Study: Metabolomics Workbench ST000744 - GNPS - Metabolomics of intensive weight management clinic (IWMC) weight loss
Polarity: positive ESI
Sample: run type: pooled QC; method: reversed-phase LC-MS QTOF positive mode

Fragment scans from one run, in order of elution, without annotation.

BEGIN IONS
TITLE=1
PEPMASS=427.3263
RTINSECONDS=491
427.3268 100
418.3159 23
222.0212 22
185.1181 18
162.9459 13
418.8261 12
264.2636 8
262.9814 4
418.3365 3
383.1822 3
184.0770 1
END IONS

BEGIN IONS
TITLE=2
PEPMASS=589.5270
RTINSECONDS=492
589.5261 100
370.3548 17
59.0607 10
571.5316 5
END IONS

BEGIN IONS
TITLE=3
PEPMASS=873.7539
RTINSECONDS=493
815.6998 100
873.7536 19
184.0720 13
END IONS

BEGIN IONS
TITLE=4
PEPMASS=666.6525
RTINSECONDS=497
666.6461 100
631.5630 27
648.6260 13
369.3350 4
59.0626 4
337.2700 3
590.5826 2
649.5636 2
630.6235 2
630.5987 2
311.2933 2
610.3973 1
497.2733 1
649.6120 1
282.2781 1
554.3389 1
610.4193 1
300.2904 1
369.2927 1
498.2782 1
264.2704 1
617.5894 1
342.3100 1
649.4017 1
553.3269 1
341.2966 1
607.5609 1
339.2865 1
318.3003 1
367.3165 1
608.5985 1
END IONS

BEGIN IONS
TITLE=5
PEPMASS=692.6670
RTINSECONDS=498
692.6663 100
414.2703 16
413.2666 11
59.0616 10
301.1410 5
302.1449 3
616.6005 3
634.6076 1
END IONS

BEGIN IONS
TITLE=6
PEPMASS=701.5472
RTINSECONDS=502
701.5456 100
619.5367 21
333.2062 4
184.0718 3
619.4991 3
369.3526 2
603.5038 2
369.3400 1
333.1855 1
619.5723 1
149.1362 1
END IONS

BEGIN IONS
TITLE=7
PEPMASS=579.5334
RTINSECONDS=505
579.5347 100
301.1409 65
END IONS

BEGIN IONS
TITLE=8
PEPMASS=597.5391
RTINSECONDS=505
579.5340 100
341.3018 23
580.5660 12
88.1149 4
319.1140 3
135.0818 3
END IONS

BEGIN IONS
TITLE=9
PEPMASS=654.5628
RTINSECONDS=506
636.6307 100
654.5703 69
355.2854 20
381.3028 17
549.4917 17
618.6233 11
383.3142 9
282.2812 9
619.5517 9
264.2679 8
409.3279 7
300.2967 6
577.5176 5
437.3667 5
521.4615 5
467.4160 4
318.2980 4
606.6164 3
300.2798 3
265.2639 3
521.4409 3
411.3457 3
354.3740 2
619.5831 2
END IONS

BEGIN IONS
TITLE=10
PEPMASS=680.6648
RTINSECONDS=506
680.6647 100
663.4526 58
607.3914 19
551.3235 13
59.0626 12
495.2607 10
383.3145 7
381.2993 6
463.3770 4
604.5966 4
519.4391 3
439.2039 2
575.5034 2
547.4722 2
603.5383 2
435.3455 2
409.3292 2
491.4146 1
END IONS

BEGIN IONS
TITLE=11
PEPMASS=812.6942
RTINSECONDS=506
794.6879 100
812.6846 94
632.6343 54
184.0715 44
264.2670 24
614.6208 10
752.6041 10
777.6707 10
282.2763 6
534.5198 5
650.6548 4
794.7385 4
671.6367 4
227.1226 3
752.6342 3
645.5656 3
252.2667 3
341.2983 3
752.5533 2
671.6168 2
616.6335 2
END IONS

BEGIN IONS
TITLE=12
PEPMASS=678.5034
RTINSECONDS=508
643.5640 100
620.4415 84
580.5414 77
660.6354 51
415.3623 46
670.6045 44
620.4797 43
643.6049 42
661.4442 33
661.4684 27
337.2817 25
661.5672 23
291.2401 16
381.3433 16
643.5274 11
676.4702 11
184.0749 10
59.0623 9
381.3333 8
661.7044 8
370.3597 8
617.3970 8
151.0741 7
133.0881 7
264.2682 7
247.2112 5
580.5072 5
369.3770 4
END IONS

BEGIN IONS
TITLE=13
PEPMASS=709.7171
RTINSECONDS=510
709.7161 100
88.1138 19
604.6030 6
622.6208 4
604.5864 3
59.0642 3
692.5061 2
622.5974 2
236.2430 1
664.4419 1
650.6455 1
102.1314 1
707.4445 1
END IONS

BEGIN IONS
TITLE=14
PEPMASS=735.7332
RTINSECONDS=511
735.7367 100
88.1130 16
630.6207 9
648.6350 5
264.2772 4
184.0741 3
339.2922 2
262.2528 2
282.2848 2
630.6617 2
630.5884 2
59.0641 2
718.5422 1
185.0803 1
195.1132 1
END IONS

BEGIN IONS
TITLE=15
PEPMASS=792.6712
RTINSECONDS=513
792.6670 100
310.3085 13
493.3857 12
519.3952 9
519.4175 8
184.0712 7
603.5419 6
385.2571 5
491.4026 5
493.4160 5
491.3758 5
577.5013 5
385.2888 5
775.6486 4
495.4240 4
607.5471 4
577.5294 4
774.5203 3
774.5506 3
88.1119 3
129.1003 1
603.5252 1
387.2809 1
END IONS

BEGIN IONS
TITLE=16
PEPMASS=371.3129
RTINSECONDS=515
268.9702 100
241.1752 61
129.0567 59
59.0624 59
268.9922 36
101.0621 35
166.9553 22
111.0462 14
88.1109 12
59.0774 10
355.0743 8
END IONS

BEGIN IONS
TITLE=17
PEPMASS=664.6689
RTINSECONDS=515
664.6677 100
646.6465 52
608.3934 45
552.3328 42
496.2673 28
495.2638 18
551.3312 12
279.2844 9
440.2050 9
439.2068 9
607.3938 7
59.0632 6
278.2779 5
647.5544 5
383.1345 5
629.5411 5
647.6825 5
384.1538 4
628.6494 4
280.2866 3
370.3524 3
646.5395 2
377.2481 2
268.3029 2
647.6481 2
606.6138 2
298.2869 2
464.3689 2
297.2907 1
296.2841 1
END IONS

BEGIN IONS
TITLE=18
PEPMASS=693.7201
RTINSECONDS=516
693.7283 100
414.2688 80
415.2736 73
413.2739 65
658.5807 63
579.5350 44
676.5920 39
658.6041 35
302.1426 30
88.1122 23
396.3482 17
396.3736 16
301.1415 15
395.3700 12
393.3412 12
338.2802 10
337.2802 10
394.3366 8
690.6788 8
606.6050 8
282.2848 7
369.3535 6
339.2960 6
313.2683 6
690.6473 5
301.1293 5
675.5562 5
579.5671 5
303.1404 4
303.1568 3
675.6350 3
658.6243 3
606.6354 3
579.5087 2
59.0633 2
415.3052 2
END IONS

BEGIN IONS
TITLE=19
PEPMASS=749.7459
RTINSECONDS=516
749.7477 100
88.1133 16
102.1283 12
644.6360 11
708.3738 5
689.5239 5
648.6111 5
632.6382 5
432.3509 4
644.6818 4
630.6146 4
278.2780 4
691.6306 2
662.6293 2
86.0739 2
444.2620 2
283.2816 2
689.6147 1
650.6516 1
59.0628 1
END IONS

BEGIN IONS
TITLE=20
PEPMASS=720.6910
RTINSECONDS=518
720.6987 100
579.5399 24
369.3530 8
369.3405 8
703.5839 5
59.0615 5
317.2064 4
619.6230 3
660.6207 3
703.5626 3
644.6155 2
661.5225 2
335.2200 2
88.1125 1
184.0899 1
661.5389 1
END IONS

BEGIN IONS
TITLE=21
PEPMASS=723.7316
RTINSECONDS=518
723.7329 100
663.4523 19
370.3564 18
88.1129 18
618.6220 16
369.3510 14
607.3943 6
636.6392 4
551.3226 3
600.6230 2
636.6166 2
495.2639 2
282.2776 2
301.2200 1
688.5923 1
264.2696 1
670.5632 1
233.2256 1
706.6075 1
706.5492 1
688.5615 1
149.1353 1
319.2328 1
706.4929 1
618.6666 1
229.1977 1
147.1176 1
608.5621 1
337.2271 1
721.4028 1
664.4899 1
161.1334 1
283.2880 1
600.5881 1
302.2280 1
551.3528 1
END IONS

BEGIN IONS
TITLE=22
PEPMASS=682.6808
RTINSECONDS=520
665.4655 100
682.6825 57
465.3922 36
493.4239 30
553.3318 19
497.2656 18
609.3882 15
647.6003 11
411.3485 11
439.3740 11
496.2802 11
521.4583 11
608.4008 8
609.4153 7
369.3440 7
383.3103 7
665.5754 6
441.2138 6
439.3988 6
370.3570 6
383.3239 5
552.2991 4
497.2911 4
59.0669 4
437.3676 3
88.1130 3
411.3303 3
385.3383 2
371.3784 2
619.6255 2
619.6747 2
549.4863 2
552.3385 2
282.2682 2
END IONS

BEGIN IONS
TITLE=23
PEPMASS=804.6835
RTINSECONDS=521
804.6860 100
414.2678 32
413.2668 32
184.0722 12
621.4836 6
745.4800 5
703.5461 3
703.5816 3
787.6177 2
663.6181 2
744.6191 2
744.4516 2
301.1323 1
661.5170 1
745.4378 1
744.4324 1
601.5185 1
787.6590 1
787.6868 1
744.5383 1
599.5245 1
END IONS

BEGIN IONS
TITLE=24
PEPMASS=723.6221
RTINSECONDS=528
723.6289 100
663.4586 38
706.5038 22
495.2644 12
59.0623 11
551.3157 9
607.3878 8
370.3568 4
369.3408 4
632.6432 4
323.2264 3
74.0949 2
706.6472 2
706.4702 2
663.5150 2
608.5594 2
371.3619 2
663.5392 1
632.5986 1
632.6206 1
335.2548 1
650.6564 1
END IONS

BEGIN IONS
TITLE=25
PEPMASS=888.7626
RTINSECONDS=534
853.7267 100
888.7578 59
597.4877 12
575.5059 10
573.4828 6
599.5031 4
870.7493 3
571.4688 3
871.7338 2
END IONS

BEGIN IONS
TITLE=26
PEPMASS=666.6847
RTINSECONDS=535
666.6844 100
648.6536 11
648.6750 7
648.5911 6
59.0636 5
631.5849 5
279.2865 4
610.4097 4
311.2884 4
498.2887 2
379.2720 2
369.3272 2
649.5386 2
631.5425 2
608.6384 2
649.5871 1
648.7015 1
280.2877 1
630.6508 1
280.3055 1
649.6249 1
554.3300 1
554.3499 1
END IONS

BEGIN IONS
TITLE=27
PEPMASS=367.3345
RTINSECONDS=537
88.1127 100
89.1153 35
367.3370 15
322.3141 5
145.0993 2
END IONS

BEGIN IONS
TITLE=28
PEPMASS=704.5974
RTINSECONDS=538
369.3503 100
669.5656 23
184.0713 4
301.2237 4
367.3472 4
161.1343 3
686.5864 3
301.2108 3
243.2063 3
259.2455 2
135.1177 2
END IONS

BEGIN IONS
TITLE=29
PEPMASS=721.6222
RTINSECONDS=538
88.1129 100
59.0621 54
634.6485 52
580.5412 36
369.3515 36
370.3488 23
397.2685 19
451.2174 16
370.3693 14
704.5579 13
337.2769 10
686.6338 9
634.6824 9
335.2318 9
397.2990 8
686.5827 8
END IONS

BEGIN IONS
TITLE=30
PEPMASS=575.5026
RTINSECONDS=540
575.5005 100
279.1592 15
280.1627 14
149.0231 10
205.0848 7
150.0274 6
206.0894 6
557.5372 1
133.0988 1
175.1567 1
573.6690 1
END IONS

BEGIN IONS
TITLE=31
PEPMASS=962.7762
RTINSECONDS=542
962.7670 100
927.7433 30
601.5203 19
625.5173 8
599.5041 3
623.4977 2
684.6126 2
645.4896 2
647.5007 2
671.4907 1
944.7772 1
339.2887 1
309.2183 1
311.2364 1
267.2144 1
621.4907 1
909.7274 1
945.7277 1
END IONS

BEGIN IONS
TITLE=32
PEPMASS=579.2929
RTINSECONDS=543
301.1408 100
579.2940 22
END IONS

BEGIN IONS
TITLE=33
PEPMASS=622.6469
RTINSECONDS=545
622.6469 100
604.6442 19
268.2996 16
354.3711 6
321.2823 3
605.6306 3
286.3106 3
325.3106 2
338.3458 1
311.2970 1
340.3481 1
264.2735 1
338.3607 1
620.6606 1
END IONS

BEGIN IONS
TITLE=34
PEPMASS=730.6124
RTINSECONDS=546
369.3515 100
730.6144 52
695.5811 21
147.1180 3
327.2380 3
161.1311 2
367.3405 2
233.2265 2
287.2706 2
END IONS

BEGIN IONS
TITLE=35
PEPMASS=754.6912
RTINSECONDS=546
754.6821 100
523.4796 18
88.1126 17
551.5047 13
495.4574 3
736.6588 3
719.5895 2
577.5341 2
236.2359 2
737.6296 1
369.3469 1
495.4366 1
481.4026 1
407.3264 1
719.5677 1
59.0620 1
184.0711 1
264.2697 1
88.0768 1
474.4662 1
89.0719 1
407.3521 1
END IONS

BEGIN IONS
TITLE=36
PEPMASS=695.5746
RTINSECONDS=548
695.5779 100
580.5359 40
369.3508 25
327.2493 3
309.2404 2
579.5358 2
327.2279 2
678.5289 1
407.2897 1
147.1162 1
243.2036 1
161.1359 1
693.3554 1
END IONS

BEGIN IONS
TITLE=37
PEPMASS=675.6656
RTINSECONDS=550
640.6263 100
360.3520 22
675.6639 11
658.6373 4
END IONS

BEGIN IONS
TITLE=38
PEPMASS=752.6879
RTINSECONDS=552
88.1130 100
59.0629 14
711.3757 9
611.5551 8
369.3496 6
88.0771 6
750.3151 5
END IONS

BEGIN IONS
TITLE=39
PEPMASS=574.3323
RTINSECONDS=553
279.1576 100
149.0228 54
205.0854 33
296.1808 3
END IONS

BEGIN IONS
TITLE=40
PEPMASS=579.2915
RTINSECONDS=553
301.1403 100
579.2927 20
END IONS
